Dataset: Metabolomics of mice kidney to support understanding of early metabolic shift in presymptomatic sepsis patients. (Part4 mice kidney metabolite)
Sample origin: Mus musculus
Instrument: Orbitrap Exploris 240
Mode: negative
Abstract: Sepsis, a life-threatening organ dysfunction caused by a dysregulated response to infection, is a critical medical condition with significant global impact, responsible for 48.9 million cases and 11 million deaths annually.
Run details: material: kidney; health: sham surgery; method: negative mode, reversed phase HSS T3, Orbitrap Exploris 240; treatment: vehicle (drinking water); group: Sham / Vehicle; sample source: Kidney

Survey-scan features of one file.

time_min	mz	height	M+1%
6.62	452.171	8.7e4	-
6.62	272.161	7.8e4	-
6.62	378.203	7.8e4	-
6.62	805.379	6.7e4	-
6.62	517.195	6.4e4	-
6.63	333.113	5.5e5	-
6.63	792.906	4.5e5	93
6.63	431.251	4.0e5	-
6.63	417.235	3.1e5	22
6.63	436.245	2.2e5	-
6.63	601.320	2.1e5	-
6.63	608.213	2.0e5	-
6.63	537.293	1.9e5	-
6.63	387.225	1.9e5	23
6.63	189.113	1.8e5	-
6.63	203.092	1.4e5	-
6.63	501.218	1.2e5	-
6.63	350.172	1.2e5	-
6.63	582.787	1.2e5	-
6.63	929.423	1.1e5	-
6.63	686.229	1.0e5	-
6.63	185.082	6.9e4	-
6.64	283.082	5.1e5	12
6.64	485.223	5.1e5	21
6.64	407.206	3.7e5	-
6.64	74.025	3.7e5	-
6.64	715.436	3.4e5	39
6.64	732.426	3.3e5	31
6.64	669.431	3.2e5	34
6.64	783.423	3.0e5	44
6.64	371.230	2.8e5	19
6.64	344.165	2.1e5	-
6.64	434.226	1.7e5	-
6.64	916.452	1.7e5	104
6.64	827.394	1.5e5	104
6.64	459.246	1.5e5	-
6.64	851.422	1.4e5	136
6.64	605.832	1.3e5	-
6.64	409.203	1.2e5	-
6.64	728.415	1.2e5	-
6.64	229.119	1.2e5	-
6.64	260.054	1.2e5	-
6.64	713.396	1.1e5	-
6.64	291.991	1.0e5	-
6.64	782.880	9.1e4	78
6.65	375.131	3.5e5	-
6.65	489.124	3.5e5	-
6.65	401.241	3.4e5	-
6.65	411.108	3.3e5	-
6.65	421.137	3.3e5	-
6.65	488.273	3.0e5	23
6.65	357.214	2.8e5	17
6.65	438.127	2.1e5	-
6.65	421.209	1.8e5	-
6.65	802.431	1.5e5	-
6.65	255.089	1.2e5	-
6.65	471.207	1.1e5	-
6.65	774.911	9.9e4	-
6.65	512.229	9.0e4	-
6.65	590.245	8.1e4	-
6.65	606.281	7.8e4	59
6.65	393.188	7.0e4	-
6.66	904.959	4.8e5	119
6.66	494.224	3.6e5	-
6.66	326.209	3.2e5	-
6.66	357.178	3.1e5	-
6.66	159.066	2.9e5	-
6.66	430.181	2.9e5	-
6.66	545.276	2.6e5	-
6.66	380.230	2.6e5	21
6.66	314.209	2.4e5	-
6.66	416.207	2.2e5	-
6.66	360.214	2.2e5	-
6.66	905.882	1.6e5	87
6.66	435.225	1.4e5	-
6.66	443.251	1.1e5	-
6.66	429.236	1.1e5	-
6.66	428.201	1.0e5	-
6.66	360.197	8.1e4	-
6.66	440.201	7.6e4	-
6.66	598.271	7.1e4	-
6.66	260.150	7.1e4	-
6.66	549.218	6.4e4	-
6.68	456.283	3.5e5	-
6.68	373.188	3.1e5	-
6.68	558.388	2.3e5	-
6.68	241.119	2.0e5	-
6.68	328.224	1.6e5	-
6.68	523.263	1.6e5	-
6.68	560.367	1.5e5	-
6.68	769.889	1.3e5	76
6.68	391.198	1.1e5	-
6.68	472.224	1.1e5	-
6.68	875.451	9.3e4	95
6.69	357.164	5.2e5	16
6.69	638.279	4.8e5	57
6.69	378.065	4.5e5	-
6.69	586.268	3.9e5	-
6.69	344.183	3.3e5	-
6.69	343.096	3.0e5	-
6.69	311.159	2.6e5	-
6.69	754.375	2.0e5	29
6.69	279.148	1.9e5	-
6.69	384.099	1.5e5	-
6.69	380.062	1.5e5	-
6.69	293.114	1.4e5	-
6.69	379.146	1.1e5	-
6.69	342.088	1.1e5	-
6.69	503.309	1.1e5	-
6.69	615.408	1.0e5	-
6.69	345.096	1.0e5	-
6.69	199.182	9.6e4	-
6.69	941.949	9.2e4	-
6.69	529.299	8.9e4	-
6.69	401.204	8.7e4	-
6.69	749.353	7.9e4	-
6.69	433.257	7.5e4	-
6.69	368.037	7.1e4	-
6.69	328.149	6.4e4	-
6.70	358.198	4.8e5	20
6.70	570.221	3.4e5	31
6.70	170.082	2.9e5	-
6.70	261.124	2.3e5	-
6.70	414.167	1.9e5	-
6.70	409.091	1.8e5	-
6.70	617.293	1.8e5	-
6.70	394.199	1.5e5	-
6.70	419.121	1.3e5	-
6.70	709.911	1.1e5	-
6.70	563.233	1.1e5	-
6.70	436.111	1.1e5	-
6.70	333.068	1.0e5	-
6.70	411.086	8.2e4	-
6.70	348.192	8.1e4	-
6.70	449.240	6.9e4	-
6.70	505.304	6.8e4	-
6.70	893.896	6.8e4	145
6.71	366.180	3.2e5	-
6.71	286.177	2.6e5	21
6.71	458.262	2.6e5	16
6.71	393.200	2.2e5	-
6.71	572.306	2.0e5	-
6.71	487.109	2.0e5	-
6.71	503.180	1.8e5	-
6.71	530.247	1.8e5	-
6.71	373.115	1.8e5	-
6.71	334.123	1.8e5	-
6.71	791.906	1.6e5	81
6.71	360.177	1.4e5	-
6.71	872.451	1.4e5	113
6.71	633.365	1.4e5	-
6.71	517.325	1.3e5	-
6.71	425.163	1.2e5	32
6.71	409.107	1.2e5	-
6.71	440.035	1.1e5	-
6.71	435.192	1.0e5	-
6.71	389.186	1.0e5	-
6.71	559.259	7.0e4	-
6.71	378.168	6.7e4	-
6.72	428.251	2.7e5	-
6.72	521.335	2.2e5	22
6.72	608.367	1.3e5	44
6.73	404.192	5.6e5	-
6.73	373.209	2.7e5	-
6.73	589.795	2.4e5	61
6.73	392.183	1.8e5	-
6.73	131.071	1.3e5	-
6.73	487.200	8.5e4	-
6.73	763.292	8.0e4	-
6.74	405.251	4.0e5	25
6.74	371.230	3.9e5	17
6.74	685.389	2.6e5	-
6.74	518.335	1.7e5	-
6.74	797.416	1.6e5	45
6.74	553.299	1.4e5	-
6.74	642.282	1.1e5	68
6.74	613.320	1.1e5	-
6.74	225.008	1.0e5	-
6.74	377.183	8.5e4	-
6.74	414.215	8.4e4	-
6.74	478.181	7.3e4	-
6.75	364.188	4.1e5	19
6.75	350.172	3.8e5	-
6.75	259.130	3.7e5	-
6.75	334.177	3.2e5	17
6.75	314.209	2.8e5	-
6.75	360.214	2.5e5	-
6.75	492.196	2.1e5	19
6.75	526.280	1.8e5	-
6.75	536.309	1.5e5	-
6.75	350.185	1.5e5	-
6.75	424.209	1.4e5	19
6.75	486.258	1.3e5	-
6.75	889.895	1.2e5	93
6.75	207.012	1.2e5	-
6.75	158.082	1.1e5	-
6.75	570.273	1.1e5	-
6.75	428.201	1.1e5	-
6.75	869.485	1.0e5	-
6.75	378.204	9.5e4	-
